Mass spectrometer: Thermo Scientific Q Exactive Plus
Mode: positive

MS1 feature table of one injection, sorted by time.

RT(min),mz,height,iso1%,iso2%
10.33,489.798,2.9e6,49,-
10.33,498.311,2.8e6,64,-
10.33,498.562,2.7e6,32,-
10.33,490.049,2.5e6,30,-
10.33,453.257,2.4e6,42,-
10.33,507.577,2.1e6,-,-
10.33,658.404,1.6e6,93,-
10.33,444.744,1.3e6,36,-
10.33,664.079,1.2e6,113,-
10.33,652.728,1.1e6,104,-
10.33,494.807,8.6e5,-,-
10.33,382.280,6.8e5,-,-
10.35,492.966,9.1e5,-,-
10.35,635.047,9.0e5,107,-
10.36,517.657,3.8e6,76,-
10.36,659.739,1.8e6,115,-
10.36,511.982,1.5e6,-,-
10.36,482.260,1.3e6,53,-
10.36,506.305,9.1e5,77,-
10.36,500.630,6.6e5,76,-
10.36,518.660,5.2e5,-,-
10.36,767.469,5.1e5,91,-
10.36,512.650,5.0e5,-,-
10.37,500.805,2.8e6,56,-
10.37,499.313,2.8e6,50,-
10.37,513.825,2.8e6,-,-
10.37,499.564,2.5e6,-,-
10.37,486.794,1.0e6,32,-
10.37,482.537,9.7e5,-,-
10.37,495.057,9.7e5,48,-
10.37,486.544,9.2e5,50,-
10.37,490.800,8.5e5,61,-
10.37,654.064,8.0e5,95,-
10.37,438.233,8.0e5,34,-
10.37,482.287,7.9e5,66,-
10.37,491.051,7.9e5,-,-
10.37,495.308,7.7e5,-,-
10.37,648.388,7.6e5,98,-
10.37,514.327,7.4e5,-,-
10.37,501.557,7.4e5,-,-
10.37,510.070,7.1e5,-,-
10.37,642.713,6.6e5,97,-
10.37,500.065,6.4e5,-,-
10.39,513.574,3.2e6,62,-
10.39,505.312,2.9e6,-,-
10.39,505.061,2.9e6,65,-
10.39,509.569,2.7e6,-,-
10.39,501.055,2.7e6,-,-
10.39,509.318,2.6e6,69,-
10.39,684.430,2.6e6,98,-
10.39,518.583,2.1e6,-,-
10.39,673.079,1.1e6,104,-
10.39,678.755,1.0e6,106,-
10.39,667.404,8.6e5,101,-
10.39,649.723,7.9e5,89,-
10.39,505.814,7.8e5,-,-
10.39,295.118,5.0e5,-,-
10.40,510.783,3.0e6,47,-
10.40,502.269,1.5e6,55,-
10.40,507.641,9.3e5,86,-
10.41,302.233,2.9e6,15,-
10.41,510.319,2.8e6,65,-
10.41,674.414,1.5e6,86,-
10.41,493.297,1.0e6,50,-
10.41,501.807,9.6e5,74,-
10.41,506.063,8.9e5,80,-
10.41,353.247,6.1e5,-,-
10.41,515.641,5.6e5,52,-
10.41,491.801,5.4e5,-,-
10.43,532.332,3.6e6,67,-
10.43,524.832,3.5e6,-,-
10.43,516.068,3.4e6,60,-
10.43,516.319,3.3e6,-,-
10.43,512.062,3.2e6,-,-
10.43,511.811,3.1e6,61,-
10.43,520.575,3.0e6,-,-
10.43,524.581,2.9e6,69,-
10.43,510.570,2.9e6,-,-
10.43,520.324,2.8e6,65,-
10.43,475.270,2.5e6,-,-
10.43,529.590,2.1e6,-,-
10.43,699.105,1.8e6,97,-
10.43,526.657,1.4e6,73,-
10.43,497.801,1.1e6,-,-
10.43,520.981,1.1e6,-,-
10.43,497.550,1.0e6,64,-
10.43,502.057,1.0e6,-,-
10.43,512.564,9.7e5,-,-
10.43,516.820,9.6e5,-,-
10.43,506.314,8.9e5,-,-
10.43,493.544,8.8e5,29,-
10.43,693.430,8.6e5,94,-
10.43,687.754,8.2e5,86,-
10.43,511.072,8.0e5,-,-
10.43,521.077,7.7e5,-,-
10.43,525.334,7.6e5,-,-
10.43,682.079,7.2e5,76,-
10.43,663.064,5.9e5,109,-
10.43,668.739,5.4e5,109,-
10.43,608.291,5.3e5,-,-
10.44,504.273,1.3e6,52,-
10.44,503.058,7.2e5,-,-
10.44,420.259,6.1e5,-,-
10.45,689.090,9.4e5,100,-
10.45,664.398,5.9e5,104,-
10.47,521.577,3.0e6,-,-
10.47,521.327,2.8e6,62,-
10.47,508.807,1.1e6,-,-
10.47,508.557,1.0e6,73,-
10.47,517.070,1.0e6,59,-
10.47,504.551,1.0e6,-,-
10.47,512.813,9.9e5,53,-
10.47,513.064,9.6e5,-,-
10.47,517.321,9.6e5,-,-
10.47,504.300,9.4e5,45,-
10.47,522.078,7.3e5,-,-
10.48,535.839,3.4e6,-,-
10.48,527.325,3.4e6,-,-
10.48,522.818,3.3e6,58,-
10.48,531.582,3.2e6,-,-
10.48,527.074,3.1e6,66,-
10.48,547.008,2.9e6,99,-
10.48,523.068,2.9e6,35,-
10.48,531.331,2.8e6,76,-
10.48,535.587,2.8e6,63,-
10.48,532.796,2.7e6,53,-
10.48,540.596,2.0e6,-,-
10.48,524.283,1.7e6,45,-
10.48,541.332,1.5e6,68,-
10.48,713.781,1.4e6,91,-
10.48,535.657,1.1e6,74,-
10.48,522.315,9.6e5,74,-
10.48,527.827,9.1e5,-,-
10.48,532.083,8.8e5,-,-
10.48,533.325,8.7e5,-,-
10.48,536.341,7.4e5,-,-
10.48,529.981,7.3e5,79,-
10.48,702.430,6.1e5,104,-
10.48,498.286,5.3e5,-,-
10.48,708.106,5.1e5,110,-
10.49,428.210,5.4e5,-,-
10.51,513.814,7.5e5,66,-
10.51,514.065,7.4e5,34,-
10.51,679.073,5.1e5,106,-
10.52,532.583,3.7e6,-,-
10.52,546.845,3.2e6,-,-
10.52,538.332,3.2e6,-,-
10.52,538.081,2.9e6,67,-
10.52,546.594,2.9e6,67,-
10.52,542.337,2.9e6,61,-
10.52,542.588,2.8e6,-,-
10.52,551.603,2.5e6,-,-
10.52,534.075,2.5e6,-,-
10.52,533.824,2.4e6,61,-
10.52,532.834,2.1e6,-,-
10.52,497.785,1.3e6,-,-
10.52,523.820,1.2e6,50,-
10.52,528.327,1.2e6,-,-
10.52,519.563,1.1e6,57,-
10.52,728.456,1.1e6,132,-
10.52,524.070,1.0e6,-,-
10.52,515.306,9.5e5,63,-
10.52,528.076,9.1e5,80,-
10.52,519.814,9.0e5,32,22
10.52,533.085,8.9e5,-,-
10.52,703.765,8.7e5,96,-
10.52,515.557,8.5e5,30,-
10.52,543.090,8.3e5,-,-
10.52,538.833,8.0e5,-,-
10.52,534.577,7.5e5,-,-
10.52,489.272,5.9e5,-,-
10.53,526.286,1.4e6,48,-
10.53,536.992,9.7e5,12,-
10.55,561.683,2.9e6,83,-
10.55,556.008,1.2e6,15,-
10.55,550.332,1.1e6,68,-
10.55,524.820,8.0e5,63,-
10.55,544.656,7.6e5,89,-
10.56,557.852,3.5e6,-,-
10.56,543.590,3.5e6,-,-
10.56,553.595,3.1e6,-,-
10.56,543.339,3.1e6,67,-
10.56,557.601,3.0e6,65,-
10.56,549.338,2.9e6,34,-
10.56,553.344,2.8e6,68,-
10.56,549.087,2.7e6,70,-
10.56,554.809,2.5e6,53,-
10.56,544.830,2.4e6,68,-
10.56,546.295,1.2e6,64,-
10.56,539.083,1.2e6,63,-
10.56,535.077,1.2e6,-,-
10.56,539.333,1.1e6,-,-
10.56,530.820,1.1e6,35,-
10.56,530.570,1.1e6,88,-
10.56,526.313,1.1e6,61,-
10.56,534.826,1.1e6,76,-
10.56,544.091,9.7e5,-,-
10.56,526.564,9.4e5,-,-
10.56,554.096,8.7e5,-,-
10.56,558.354,8.5e5,-,-
